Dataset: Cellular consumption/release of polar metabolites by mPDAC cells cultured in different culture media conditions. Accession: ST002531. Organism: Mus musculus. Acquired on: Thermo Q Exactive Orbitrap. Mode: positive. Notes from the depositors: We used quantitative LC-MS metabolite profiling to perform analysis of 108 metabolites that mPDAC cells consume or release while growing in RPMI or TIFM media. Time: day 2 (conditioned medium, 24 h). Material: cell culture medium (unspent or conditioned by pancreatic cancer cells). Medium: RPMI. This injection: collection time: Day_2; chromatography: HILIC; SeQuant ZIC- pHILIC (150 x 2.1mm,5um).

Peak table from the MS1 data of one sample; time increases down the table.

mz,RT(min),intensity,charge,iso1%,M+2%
121.088,10.43,1.9e5,-,-,-
131.034,10.43,1.8e5,-,-,-
159.471,10.43,1.7e5,-,-,-
350.419,10.43,1.6e5,-,-,-
300.131,10.43,1.5e5,-,-,-
188.462,10.43,1.4e5,-,-,-
271.363,10.43,1.4e5,-,-,-
115.977,10.43,1.4e5,-,-,-
74.216,10.43,1.3e5,-,-,-
98.816,10.43,1.3e5,-,-,-
167.030,10.43,1.2e5,-,-,-
638.338,10.43,1.2e5,-,-,-
237.909,10.43,1.2e5,-,-,-
75.486,10.43,1.1e5,-,-,-
85.200,10.43,1.1e5,-,-,-
506.435,10.43,1.1e5,-,-,-
113.241,10.43,1.0e5,-,-,-
138.029,10.43,1.0e5,-,-,-
227.562,10.43,1.0e5,-,-,-
115.980,10.43,1.0e5,-,-,-
411.562,10.43,1.0e5,-,-,-
72.699,10.43,9.1e4,-,-,-
115.947,10.43,8.2e4,-,-,-
90.043,10.43,8.0e4,-,-,-
93.019,10.43,7.9e4,-,-,-
74.220,10.43,7.8e4,-,-,-
82.646,10.43,7.2e4,-,-,-
74.228,10.43,6.7e4,-,-,-
262.051,10.45,4.0e5,-,-,-
184.128,10.45,4.0e5,-,-,-
194.104,10.45,3.9e5,-,-,-
118.061,10.45,3.6e5,-,-,-
151.071,10.45,3.3e5,-,-,-
359.149,10.45,3.2e5,-,-,-
149.058,10.45,2.5e5,-,-,-
315.159,10.45,1.9e5,-,-,-
238.135,10.45,1.8e5,-,-,-
167.025,10.45,1.5e5,-,-,-
167.101,10.45,1.5e5,-,-,-
423.999,10.45,1.4e5,-,-,-
130.864,10.45,1.1e5,-,-,-
158.354,10.45,1.1e5,-,-,-
119.328,10.45,1.1e5,-,-,-
138.021,10.45,1.1e5,-,-,-
74.230,10.45,1.1e5,-,-,-
115.940,10.45,9.9e4,-,-,-
89.217,10.45,9.6e4,-,-,-
205.906,10.45,9.3e4,-,-,-
74.217,10.45,8.4e4,-,-,-
78.099,10.45,8.1e4,-,-,-
140.854,10.45,8.0e4,-,-,-
103.912,10.45,8.0e4,-,-,-
96.145,10.45,7.5e4,-,-,-
85.195,10.45,7.5e4,-,-,-
159.077,10.47,4.6e5,-,-,-
270.139,10.47,3.9e5,-,-,-
192.025,10.47,3.1e5,-,-,-
391.285,10.47,2.8e5,-,-,-
668.093,10.47,2.4e5,-,-,-
261.024,10.47,2.2e5,-,-,-
370.276,10.47,2.0e5,-,-,-
170.043,10.47,1.7e5,-,-,-
199.108,10.47,1.6e5,-,-,-
137.071,10.47,1.5e5,-,-,-
175.091,10.47,1.4e5,-,-,-
393.212,10.47,1.3e5,-,-,-
115.936,10.47,1.3e5,-,-,-
173.117,10.47,1.3e5,-,-,-
177.078,10.47,1.3e5,-,-,-
166.962,10.47,1.2e5,-,-,-
586.855,10.47,1.2e5,-,-,-
221.040,10.47,1.2e5,-,-,-
354.183,10.47,1.1e5,-,-,-
128.710,10.47,1.1e5,-,-,-
109.809,10.47,1.1e5,-,-,-
176.483,10.47,1.1e5,-,-,-
86.420,10.47,9.8e4,-,-,-
74.852,10.47,9.6e4,-,-,-
71.804,10.47,9.6e4,-,-,-
286.201,10.47,9.6e4,-,-,-
121.901,10.47,8.6e4,-,-,-
98.810,10.47,7.9e4,-,-,-
125.920,10.47,7.6e4,-,-,-
153.067,10.49,3.2e5,-,-,-
349.111,10.49,3.0e5,-,-,-
74.079,10.49,2.4e5,-,-,-
259.141,10.49,2.3e5,-,-,-
293.124,10.49,2.0e5,-,-,-
166.094,10.49,1.9e5,-,-,-
400.245,10.49,1.8e5,-,-,-
257.082,10.49,1.8e5,-,-,-
278.124,10.49,1.8e5,-,-,-
324.219,10.49,1.5e5,-,-,-
158.101,10.49,1.5e5,-,-,-
74.211,10.49,1.2e5,-,-,-
232.649,10.49,1.2e5,-,-,-
158.611,10.49,1.2e5,-,-,-
360.174,10.49,1.1e5,-,-,-
170.129,10.49,1.0e5,-,-,-
306.182,10.49,9.6e4,-,-,-
98.818,10.49,9.1e4,-,-,-
119.962,10.49,8.9e4,-,-,-
119.329,10.49,7.9e4,-,-,-
183.121,10.51,6.0e5,-,-,-
153.127,10.51,2.1e5,-,-,-
231.055,10.51,2.0e5,-,-,-
257.163,10.51,1.9e5,-,-,-
153.105,10.51,1.5e5,-,-,-
335.074,10.51,1.2e5,-,-,-
294.444,10.51,1.0e5,-,-,-
211.764,10.51,9.4e4,-,-,-
154.080,10.51,8.9e4,-,-,-
88.810,10.51,8.0e4,-,-,-
148.068,10.53,3.7e5,-,-,-
138.114,10.53,2.0e5,-,-,-
230.140,10.53,1.3e5,-,-,-
334.093,10.53,1.3e5,-,-,-
260.075,10.53,1.2e5,-,-,-
356.075,10.53,1.2e5,-,-,-
200.165,10.53,1.1e5,-,-,-
130.465,10.53,9.7e4,-,-,-
222.113,10.53,9.5e4,-,-,-
89.071,10.53,7.8e4,-,-,-
208.128,10.53,7.7e4,-,-,-
296.157,10.55,5.7e5,-,-,-
242.136,10.55,3.3e5,-,-,-
202.071,10.55,1.6e5,-,-,-
285.120,10.55,1.6e5,-,-,-
203.103,10.55,1.5e5,-,-,-
255.187,10.55,1.2e5,-,-,-
662.515,10.55,1.1e5,-,-,-
201.124,10.55,9.8e4,-,-,-
138.018,10.55,6.3e4,-,-,-
162.613,10.57,3.2e5,-,-,-
90.092,10.57,3.0e5,-,-,-
228.109,10.57,7.5e4,-,-,-
438.071,10.59,2.3e5,-,-,-
167.093,10.59,1.8e5,-,-,-
346.101,10.59,1.3e5,-,-,-
250.093,10.59,9.5e4,-,-,-
272.126,10.59,7.6e4,-,-,-
170.688,10.59,6.7e4,-,-,-
296.213,10.61,4.8e5,-,-,-
290.137,10.61,3.3e5,-,-,-
158.082,10.61,1.3e5,-,-,-
139.056,10.61,1.2e5,-,-,-
159.473,10.61,1.0e5,-,-,-
157.061,10.61,9.6e4,-,-,-
174.149,10.61,9.1e4,-,-,-
319.074,10.61,8.0e4,-,-,-
159.113,10.61,7.4e4,-,-,-
130.061,10.61,7.3e4,-,-,-
129.055,10.61,6.9e4,-,-,-
437.022,10.61,5.6e4,-,-,-
91.050,10.63,5.5e5,-,-,-
179.085,10.63,5.4e5,-,-,-
191.111,10.63,2.2e5,-,-,-
161.075,10.63,1.7e5,-,-,-
175.072,10.63,1.6e5,-,-,-
306.132,10.63,1.0e5,-,-,-
187.108,10.63,1.0e5,-,-,-
138.049,10.63,9.9e4,-,-,-
336.327,10.63,9.9e4,-,-,-
74.024,10.63,9.6e4,-,-,-
133.069,10.63,7.8e4,-,-,-
244.119,10.63,7.1e4,-,-,-
151.063,10.63,6.7e4,-,-,-
120.048,10.65,4.2e5,-,-,-
178.009,10.65,3.6e5,-,-,-
140.063,10.65,3.3e5,-,-,-
88.040,10.65,2.1e5,-,-,-
116.035,10.65,2.0e5,-,-,-
216.036,10.65,1.5e5,-,-,-
254.114,10.65,1.1e5,-,-,-
363.038,10.65,1.0e5,-,-,-
459.962,10.65,9.9e4,-,-,-
313.056,10.65,7.3e4,-,-,-
139.087,10.65,5.4e4,-,-,-
125.147,10.65,5.1e4,-,-,-
341.055,10.67,3.1e5,-,-,-
138.064,10.67,3.0e5,-,-,-
76.031,10.67,2.7e5,-,-,-
160.041,10.67,2.0e5,-,-,-
337.042,10.67,1.8e5,-,-,-
103.087,10.67,1.2e5,-,-,-
138.044,10.67,8.3e4,-,-,-
131.082,10.67,7.9e4,-,-,-
156.027,10.67,7.6e4,-,-,-
319.061,10.67,6.9e4,-,-,-
126.055,10.67,6.2e4,-,-,-
212.150,10.67,5.8e4,-,-,-
300.202,10.67,5.7e4,-,-,-
115.974,10.67,5.6e4,-,-,-
98.813,10.67,4.6e4,-,-,-
273.120,10.69,1.5e5,-,-,-
215.103,10.69,1.1e5,-,-,-
139.051,10.69,7.2e4,-,-,-
136.097,10.69,6.9e4,-,-,-
101.071,10.69,5.6e4,-,-,-
325.171,10.71,1.5e5,-,-,-
